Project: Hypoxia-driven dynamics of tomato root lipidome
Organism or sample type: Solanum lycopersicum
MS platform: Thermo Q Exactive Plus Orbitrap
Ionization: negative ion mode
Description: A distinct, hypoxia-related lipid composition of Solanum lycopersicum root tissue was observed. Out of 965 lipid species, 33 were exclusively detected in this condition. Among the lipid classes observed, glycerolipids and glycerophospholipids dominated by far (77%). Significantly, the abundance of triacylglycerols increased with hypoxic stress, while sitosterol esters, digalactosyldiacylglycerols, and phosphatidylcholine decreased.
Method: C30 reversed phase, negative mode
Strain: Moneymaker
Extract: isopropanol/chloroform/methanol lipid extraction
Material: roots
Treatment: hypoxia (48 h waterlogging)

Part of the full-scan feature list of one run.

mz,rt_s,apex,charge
130.928,1036,3.7e5,-
756.555,1036,2.4e5,1
144.916,1036,9.8e4,-
827.592,1036,7.3e4,-
115.915,1037,1.6e5,-
115.960,1037,1.4e5,-
257.908,1037,1.1e5,-
237.080,1037,7.2e4,-
100.925,1039,5.2e5,-
794.571,1039,8.6e4,-
112.998,1039,8.3e4,-
144.979,1040,6.6e4,-
119.931,1040,6.4e4,-
220.954,1040,5.8e4,-
206.883,1042,6.7e4,-
301.904,1042,5.7e4,-
814.561,1044,5.8e5,1
134.921,1044,2.1e5,-
242.906,1044,1.3e5,-
230.986,1044,5.7e4,-
117.924,1045,2.3e5,-
158.981,1045,1.4e5,-
144.928,1045,9.0e4,-
535.416,1047,5.6e5,1
260.899,1047,1.9e5,-
112.945,1047,1.4e5,-
160.934,1047,1.2e5,-
127.039,1047,8.4e4,-
144.865,1047,6.9e4,-
101.929,1047,6.6e4,-
112.998,1048,9.3e4,-
228.994,1048,8.2e4,-
763.550,1050,1.0e5,1
335.912,1050,6.0e4,-
418.876,1052,8.6e4,1
193.931,1052,5.6e4,-
336.856,1053,2.9e5,-
274.896,1053,2.1e5,-
145.926,1053,1.8e5,-
417.876,1055,1.9e5,-
228.853,1055,8.2e4,-
130.928,1057,4.2e5,-
303.899,1057,4.0e5,-
213.910,1057,3.8e5,-
101.923,1057,2.1e5,-
210.916,1057,2.1e5,-
200.851,1057,1.6e5,-
115.961,1057,1.3e5,-
144.916,1057,1.0e5,-
113.025,1057,8.8e4,-
244.849,1057,8.5e4,-
199.850,1058,5.5e5,-
115.915,1058,1.9e5,-
112.981,1058,1.8e5,-
116.968,1058,8.0e4,-
293.870,1058,6.5e4,-
197.856,1058,6.4e4,-
547.297,1058,6.4e4,-
111.007,1058,5.6e4,-
100.925,1060,6.2e5,-
549.298,1060,7.9e4,-
471.384,1063,4.1e5,1
756.555,1063,3.0e5,1
176.912,1063,2.2e5,-
115.915,1063,1.7e5,-
134.921,1065,2.3e5,-
806.592,1065,1.0e5,1
158.892,1066,7.0e4,-
112.980,1068,2.1e5,-
127.039,1068,6.6e4,-
118.931,1069,1.6e5,-
158.982,1069,1.0e5,-
158.969,1071,1.5e5,-
239.060,1071,1.3e5,-
744.555,1071,9.6e4,-
144.917,1071,8.0e4,-
130.928,1073,4.0e5,-
213.918,1073,5.6e4,-
313.079,1074,6.1e4,-
322.798,1076,5.6e4,-
827.589,1077,8.2e4,-
832.608,1081,6.4e5,1
100.925,1081,5.9e5,-
134.921,1081,2.6e5,-
115.879,1081,1.2e5,-
158.911,1081,8.5e4,-
116.887,1081,6.3e4,-
130.928,1082,3.9e5,-
146.927,1082,2.0e5,-
115.915,1082,1.8e5,-
144.928,1084,8.9e4,-
886.663,1084,7.4e4,-
991.657,1084,7.4e4,-
183.102,1084,5.7e4,-
158.982,1085,1.5e5,-
756.556,1085,1.1e5,1
158.965,1085,7.8e4,-
132.899,1090,9.1e4,-
343.853,1090,8.4e4,-
340.860,1092,9.8e4,-
